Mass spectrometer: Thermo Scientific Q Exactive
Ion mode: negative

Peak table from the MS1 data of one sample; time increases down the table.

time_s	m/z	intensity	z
120	305.049	7.3e5	-
120	295.111	6.6e5	2
120	465.304	6.5e5	-
120	288.122	6.4e5	2
120	217.976	4.7e5	-
120	267.144	2.8e5	-
120	307.111	2.7e5	-
120	218.979	2.2e5	-
120	300.122	2.1e5	2
120	220.968	1.9e5	-
120	317.143	1.5e5	-
120	497.184	1.2e5	-
120	294.122	1.8e5	-
120	535.282	1.2e5	1
121	315.109	2.2e5	2
121	309.174	2.5e5	1
121	294.104	2.3e5	2
121	302.119	2.0e5	2
121	466.307	2.0e5	-
121	266.101	1.8e5	-
122	216.994	6.3e5	2
122	239.997	2.2e5	-
122	309.629	1.8e5	-
122	282.056	1.4e5	-
122	215.997	1.3e5	-
122	315.127	6.4e5	2
122	296.065	1.5e5	-
122	267.098	1.5e5	-
122	353.200	1.4e5	1
123	316.135	9.1e5	2
123	309.127	6.4e5	-
123	301.130	6.1e5	-
123	303.127	4.7e5	2
123	250.145	4.2e5	-
123	481.299	4.2e5	1
123	280.040	3.7e5	2
123	310.135	2.9e5	-
123	172.991	9.7e5	-
123	267.109	3.7e5	2
123	316.117	3.4e5	-
123	268.106	1.5e5	-
124	307.065	1.6e5	-
124	301.112	1.5e5	-
124	301.645	1.4e5	2
124	535.273	1.4e5	1
124	302.101	1.9e5	-
125	323.124	3.3e5	-
125	224.062	2.3e5	-
125	299.630	2.4e5	2
126	485.282	8.9e5	1
126	283.110	8.5e5	1
126	484.172	3.8e5	1
126	653.301	2.5e5	1
126	201.023	1.8e5	-
126	230.997	1.6e5	-
126	547.282	1.6e5	-
126	249.149	1.5e5	-
126	535.281	1.3e5	1
126	323.626	1.2e5	-
126	841.501	8.3e5	1
126	246.075	4.5e5	-
126	497.294	2.8e5	1
126	537.325	2.3e5	1
127	839.486	9.3e5	1
127	321.174	4.5e5	1
127	304.135	2.5e5	2
127	817.501	2.3e5	1
127	263.583	1.7e5	2
127	471.149	1.7e5	1
127	553.320	1.5e5	-
127	297.127	7.9e5	2
127	324.132	4.6e5	2
127	247.083	4.4e5	2
127	317.212	2.4e5	1
127	318.011	1.5e5	-
127	230.013	1.7e5	-
128	294.627	2.0e5	-
128	284.606	1.4e5	-
128	243.992	4.8e5	1
128	315.196	2.7e5	1
128	268.997	2.2e5	-
128	287.619	2.2e5	-
128	761.216	1.3e5	1
129	223.134	4.2e5	1
129	495.278	1.4e5	-
129	339.044	1.3e5	-
129	297.243	1.8e5	-
129	269.212	2.0e5	-
129	183.175	1.8e5	-
130	239.013	9.3e5	-
130	217.017	2.9e5	-
130	229.958	2.4e5	-
130	373.180	2.1e5	1
130	293.212	1.5e5	-
130	280.612	8.3e5	2
130	257.176	2.5e5	1
130	434.238	1.7e5	1
130	277.598	1.5e5	2
130	229.181	1.3e5	-
130	560.235	1.3e5	-
130	303.109	7.9e5	2
130	290.083	4.5e5	2
130	281.620	3.4e5	2
130	551.268	2.4e5	1
130	116.907	1.8e5	-
130	317.125	1.7e5	-
130	105.920	1.7e5	-
130	430.206	1.5e5	1
130	259.969	1.3e5	-
130	562.251	1.2e5	1
131	241.181	1.5e5	-
131	311.125	1.2e5	2
131	118.904	1.9e5	-
131	307.627	5.2e5	2
131	255.088	3.1e5	2
131	304.117	2.9e5	2
131	451.273	1.9e5	1
131	225.133	1.2e5	-
132	497.167	4.4e5	1
132	293.612	3.3e5	2
132	203.002	3.1e5	-
132	249.078	2.9e5	2
132	209.118	2.1e5	-
133	241.072	4.8e5	2
133	239.129	2.7e5	1
133	207.102	1.6e5	-
133	299.612	1.4e5	-
133	234.064	1.2e5	-
134	513.288	2.8e5	1
134	207.012	1.5e5	-
135	221.083	2.3e5	2
135	475.180	3.0e5	1
135	269.131	1.7e5	-
136	313.239	1.5e5	-
137	430.332	5.9e5	1
137	301.627	3.9e5	2
137	271.228	2.4e5	1
137	181.087	2.3e5	-
137	440.317	1.5e5	1
137	308.635	5.7e5	2
137	473.164	4.7e5	1
137	416.317	2.7e5	-
137	351.044	2.3e5	-
137	665.314	1.7e5	-
137	137.024	1.5e5	-
138	691.330	2.0e5	-
138	124.991	1.6e5	-
138	300.619	3.5e5	2
138	402.301	2.7e5	1
138	171.012	2.0e5	-
138	512.266	1.4e5	-
138	426.301	1.9e5	-
138	516.307	4.4e5	-
138	637.283	2.1e5	1
138	328.430	1.8e5	-
138	428.317	1.5e5	-
138	459.344	1.4e5	-
139	296.613	5.3e5	-
139	277.145	2.9e5	-
139	275.593	1.5e5	-
139	394.332	2.5e5	-
139	525.252	2.4e5	1
139	360.200	1.9e5	1
139	232.024	1.5e5	-
139	313.218	1.5e5	-
139	325.217	4.6e5	1
139	392.317	2.9e5	1
139	312.133	2.7e5	-
139	328.041	2.0e5	-
139	473.257	1.8e5	-
140	368.316	4.7e5	1
140	285.596	2.9e5	2
140	339.217	2.9e5	1
140	339.327	2.6e5	-
140	255.212	2.2e5	-
140	150.056	1.6e5	-
140	160.914	1.4e5	-
140	386.199	1.2e5	-
140	275.148	1.2e5	-
140	283.243	8.3e5	-
140	363.327	7.7e5	1
140	263.131	4.2e5	2
140	382.332	4.0e5	-
140	348.141	2.8e5	2
140	465.267	1.8e5	-
140	295.445	1.3e5	-
140	655.472	6.7e5	1
140	351.326	2.2e5	-
140	359.296	2.0e5	-
140	168.066	1.9e5	-
140	323.188	1.4e5	-
140	527.268	1.4e5	-
140	287.202	1.4e5	-
140	229.196	1.3e5	-
140	319.228	1.3e5	-
140	255.992	1.2e5	-
141	333.280	7.2e5	1
141	335.295	4.0e5	-
141	423.220	3.6e5	-
141	96.960	3.2e5	-
141	330.242	3.2e5	-
141	325.311	2.6e5	-
141	337.168	1.8e5	2
141	551.304	1.2e5	-
141	360.184	1.2e5	-
141	363.209	3.2e5	-
141	457.153	3.2e5	-
141	169.087	2.3e5	-
141	658.491	1.7e5	-
141	224.997	1.5e5	-
141	257.227	1.3e5	-
141	345.243	4.4e5	-
141	225.113	2.8e5	-
141	355.167	2.7e5	-
141	659.503	2.1e5	-
141	529.283	1.7e5	-
141	276.138	1.7e5	-
141	370.169	1.4e5	-
141	785.496	1.2e5	-
142	357.279	8.1e5	1
142	356.267	3.7e5	-
142	576.229	3.2e5	-
142	350.174	3.1e5	2
142	304.066	2.5e5	-
142	635.504	2.4e5	-
142	250.027	2.1e5	-
142	167.071	1.6e5	-
142	273.186	1.0e6	1
142	468.120	6.4e5	2
142	474.285	4.7e5	-
142	657.488	4.0e5	-
142	320.169	3.9e5	-
142	322.184	8.1e5	-
142	613.519	6.5e5	1
142	633.487	6.3e5	1
142	605.456	5.9e5	1
142	269.139	5.4e5	-
142	344.288	4.2e5	-
142	404.150	3.6e5	-
142	305.626	2.7e5	-
142	323.295	2.6e5	-
142	593.550	2.3e5	-
142	509.257	2.2e5	-
142	636.507	2.2e5	-
142	261.631	2.1e5	-
142	303.607	2.0e5	-
142	273.098	1.9e5	-
142	343.167	1.8e5	-
142	319.263	1.7e5	-
142	73.250	1.7e5	-
142	358.169	1.3e5	-
142	315.233	1.0e6	1
142	609.488	6.0e5	1
142	296.267	4.0e5	-
142	629.457	4.0e5	1
142	199.097	3.3e5	-
142	348.159	2.5e5	2
142	317.212	2.4e5	-
142	626.270	2.3e5	-
142	668.281	2.2e5	-
142	263.013	2.2e5	-
142	267.630	1.8e5	-
142	650.278	1.8e5	-
143	82.954	6.9e5	-
143	317.249	3.0e5	-
143	138.056	2.9e5	-
143	255.635	2.7e5	-
143	801.492	2.1e5	-
143	335.152	6.4e5	-
143	349.167	4.0e5	-
143	96.960	3.4e5	-
143	110.958	3.0e5	-
143	316.632	2.8e5	-
143	134.894	2.6e5	-
143	425.235	1.9e5	-
143	583.472	9.2e5	1
143	480.278	8.1e5	1
143	399.220	4.4e5	-
143	421.299	4.0e5	-
143	589.519	3.5e5	1
143	191.180	3.2e5	-
143	93.034	2.4e5	-
143	259.232	2.2e5	-
144	284.114	7.3e5	-
144	295.120	2.9e5	-
144	581.457	2.8e5	-
144	553.519	2.7e5	-
144	559.472	1.0e6	-
144	561.488	8.5e5	1
144	293.248	4.6e5	-
144	380.255	4.1e5	-
144	511.272	3.6e5	-
144	446.327	3.1e5	-
144	393.241	3.0e5	-
144	457.331	3.0e5	-
144	591.535	2.2e5	-
144	327.959	9.2e5	-
144	341.269	4.7e5	-
144	290.119	4.0e5	-
144	96.960	3.3e5	-
144	390.161	3.1e5	-
144	366.210	2.4e5	-
145	182.046	8.7e5	-
145	375.221	5.1e5	-
145	249.185	2.7e5	-
145	163.040	2.3e5	-
145	268.997	2.1e5	-
145	307.074	1.9e5	-
145	512.476	9.3e5	1
145	294.619	8.8e5	-
145	282.154	8.0e5	1
145	377.236	5.3e5	-
145	557.457	3.4e5	-
145	309.170	2.9e5	-
145	381.058	2.9e5	-
145	275.045	2.7e5	-
145	247.170	2.3e5	-
145	276.138	2.2e5	-
145	453.230	2.2e5	-
145	271.616	2.2e5	-
145	271.145	2.1e5	-
145	433.332	2.1e5	-
145	527.267	2.0e5	-
145	560.475	4.4e5	-
145	525.488	2.3e5	-
145	249.150	2.2e5	-
145	393.267	1.9e5	-
145	525.252	1.7e5	-
145	235.133	1.5e5	-
145	569.278	1.5e5	-
145	230.013	1.3e5	-
146	275.201	5.7e5	-
146	536.476	5.4e5	-
146	255.630	5.3e5	2
146	485.326	4.2e5	-
146	451.150	3.9e5	-
146	189.165	3.2e5	-
146	96.960	3.0e5	-
146	487.342	2.4e5	-
146	239.201	2.4e5	-
146	399.089	2.3e5	-
146	300.638	2.3e5	-
146	271.255	2.1e5	-
146	271.228	2.0e5	-
146	329.057	1.7e5	-
146	578.245	5.3e5	1
146	251.201	4.5e5	-
146	293.611	2.0e5	-
146	681.259	1.9e5	-
146	381.336	1.5e5	-
146	324.133	1.4e5	-
146	509.456	1.4e5	-
146	149.024	2.9e5	-
146	335.653	2.3e5	-
146	339.253	2.2e5	-
146	297.126	2.1e5	-
146	239.165	2.0e5	-
146	280.384	1.9e5	-
146	366.969	1.4e5	-
146	623.304	1.4e5	-
146	357.149	5.0e5	-
146	280.138	3.8e5	-
146	154.014	1.9e5	-
146	236.002	1.6e5	-
146	595.272	1.6e5	-
146	180.030	1.5e5	-
146	205.123	1.4e5	-
147	237.185	3.5e5	-
147	256.102	3.2e5	-
147	370.154	2.6e5	-
147	303.061	2.6e5	-
147	251.012	2.1e5	-
147	277.181	1.6e5	-
147	341.211	1.4e5	-
147	237.150	1.3e5	-
147	256.107	2.9e5	-
147	171.102	2.7e5	-
147	303.067	2.3e5	-
147	342.174	1.6e5	-
147	384.311	1.5e5	-
147	484.172	1.5e5	-
147	349.179	1.4e5	-
147	216.994	1.4e5	-
147	236.105	5.1e5	1
147	225.186	4.0e5	1
147	207.139	2.8e5	-
147	501.215	2.0e5	-
147	473.257	1.5e5	-
147	191.107	1.4e5	-
148	299.075	3.9e5	2
148	367.166	1.9e5	-
148	374.139	1.9e5	-
148	281.140	1.5e5	-
148	298.115	1.5e5	-
148	352.158	1.3e5	-
148	221.154	6.6e5	-
148	545.315	4.5e5	-
148	399.184	2.3e5	-
148	281.611	1.9e5	-
148	358.152	1.5e5	-
